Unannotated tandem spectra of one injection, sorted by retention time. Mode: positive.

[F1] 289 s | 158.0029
72.081;9
78.998;9
97.008;38
106.992;25
113.060;7
125.003;100

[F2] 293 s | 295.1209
70.041;100
71.038;8
71.044;16
127.012;15
128.016;11
295.121;11

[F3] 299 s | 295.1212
70.041;100
71.038;8
71.044;14
127.013;17
128.016;11
295.121;10

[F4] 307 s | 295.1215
70.041;100
71.038;8
71.044;18
127.012;13
128.016;8
224.803;6
295.120;5

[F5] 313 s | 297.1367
70.041;100
71.037;8
71.044;15
127.012;11
128.016;8
297.137;7

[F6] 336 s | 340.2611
57.070;15
74.097;100
98.985;42
303.332;5

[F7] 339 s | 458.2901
57.071;10
74.097;100
133.065;11

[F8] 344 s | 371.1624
81.896;6
91.058;8
171.972;8
371.162;100

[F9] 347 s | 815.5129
101.014;6
157.033;5
184.074;8
301.832;5
316.967;5
729.400;11
744.592;5
815.512;100

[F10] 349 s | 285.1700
153.003;9
155.019;22
171.014;100
221.102;6
237.097;16

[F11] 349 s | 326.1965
153.003;9
155.019;20
171.014;100
219.086;4
221.102;15
237.097;41
237.122;5
303.180;21
303.316;5

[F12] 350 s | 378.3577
57.070;14
74.097;100
76.014;4
303.313;6
303.345;5
324.723;4

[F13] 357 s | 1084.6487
173.029;3
186.051;5
216.024;3
217.843;18
217.869;4
269.088;6
274.150;3
286.113;49
304.125;16
320.230;3
354.175;3
365.252;23
387.235;14
399.198;3
401.166;6
413.253;3
431.262;5
453.244;43
476.288;5
480.259;6
484.250;3
498.266;53
516.277;6
518.301;4
524.286;6
540.276;4
558.287;32
706.473;4
725.414;3
728.453;18
742.468;5
743.430;7
896.471;6
914.476;9
1066.631;11
1084.648;100

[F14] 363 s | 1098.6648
122.070;5
172.034;3
186.050;4
218.948;9
269.086;6
274.151;3
286.113;41
304.124;11
365.252;22
375.237;3
383.157;3
387.233;14
401.164;7
431.264;5
453.244;43
476.287;4
480.257;4
484.250;3
498.266;60
516.276;7
524.283;4
540.275;5
558.287;32
720.488;4
724.458;3
725.420;4
742.469;21
743.427;10
896.470;11
914.482;11
1080.651;18
1098.664;100

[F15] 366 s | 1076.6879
88.967;3
145.979;3
281.181;6
303.317;8
320.230;9
347.239;3
365.252;7
366.253;3
374.713;3
377.253;4
391.267;27
409.133;5
463.251;11
497.396;3
602.287;3
634.305;3
642.090;3
675.459;9
707.430;4
721.192;4
721.442;21
746.503;15
818.483;19
929.566;3
1058.594;8
1076.676;100

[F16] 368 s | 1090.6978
281.183;10
320.230;17
347.241;3
365.252;9
375.273;5
391.267;44
392.244;3
463.252;18
477.331;2
491.283;3
562.320;4
590.414;4
608.363;3
634.305;2
689.482;9
721.446;36
734.504;3
760.519;19
832.503;21
892.500;3
1090.697;100

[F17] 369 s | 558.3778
57.071;12
74.097;100
133.101;11
303.313;5
558.370;4

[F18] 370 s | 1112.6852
83.949;6
117.038;7
130.877;7
286.115;34
303.310;12
303.349;16
304.125;13
365.252;17
387.234;12
453.244;43
498.265;59
516.274;11
558.287;34
720.757;11
756.477;21
763.858;8
896.463;12
914.472;9
1068.761;8
1074.601;13
1094.659;20
1112.678;100

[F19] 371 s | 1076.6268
220.083;3
222.003;12
320.232;4
338.187;10
353.379;3
383.205;3
391.269;6
409.224;11
423.172;3
463.256;4
481.267;4
499.223;7
549.516;3
612.306;9
689.425;4
714.339;3
725.391;8
735.433;3
760.462;7
814.500;4
832.454;6
963.543;9
1076.630;100

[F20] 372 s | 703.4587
50.027;6
180.104;6
203.825;5
218.109;13
218.135;52
303.321;11
703.459;100

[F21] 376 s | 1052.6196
90.065;6
220.904;25
275.135;9
286.114;14
355.124;14
365.252;22
375.243;6
387.229;5
426.254;6
453.239;6
476.284;6
493.544;6
498.263;10
557.571;7
684.464;11
724.463;26
1034.609;34
1052.621;100

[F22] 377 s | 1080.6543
120.069;4
172.034;3
174.014;2
176.066;4
186.050;2
269.087;5
285.180;4
286.114;14
289.149;13
304.124;3
365.252;15
369.140;19
375.236;5
379.266;2
387.150;3
387.233;4
391.269;2
396.212;2
397.218;2
453.244;10
476.285;6
498.265;11
524.281;3
693.451;3
698.482;16
711.400;5
716.494;6
720.466;5
729.413;6
738.475;29
764.489;4
982.649;2
1044.633;5
1058.674;4
1062.643;28
1080.654;100

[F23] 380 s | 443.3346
64.028;3
116.977;4
129.971;3
139.980;3
217.897;19
217.924;15
303.346;3
365.119;3
384.390;3
443.335;100

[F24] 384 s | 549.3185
57.071;6
74.097;25
80.948;8
82.945;7
90.978;6
158.964;5
167.956;6
218.919;7
268.703;4
271.208;5
288.856;5
303.314;10
303.347;7
374.242;6
549.318;100

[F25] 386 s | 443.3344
57.043;2
65.085;2
76.039;3
303.335;5
443.334;100

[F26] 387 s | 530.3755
57.070;8
74.097;100
345.159;11
401.224;27
457.285;7

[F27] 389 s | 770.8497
90.977;51
158.964;63
226.927;5
226.951;100
362.927;9
484.301;4

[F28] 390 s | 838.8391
76.883;4
90.977;45
125.060;5
158.964;54
180.226;5
226.952;100
251.841;5
303.338;6
362.925;20
430.909;11
474.359;6

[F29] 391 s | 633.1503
220.841;7
303.328;14
317.090;6
633.149;100

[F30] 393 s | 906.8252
80.948;5
90.977;47
144.848;6
158.964;53
184.842;5
221.105;23
226.951;100
362.925;19
417.066;6
430.910;10
551.917;5
571.990;6

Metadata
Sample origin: Bacillus subtilis
Instrument: Q Exactive HF
Preparation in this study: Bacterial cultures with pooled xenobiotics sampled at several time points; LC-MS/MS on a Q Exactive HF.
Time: time point 6
Method: Q Exactive HF
Project: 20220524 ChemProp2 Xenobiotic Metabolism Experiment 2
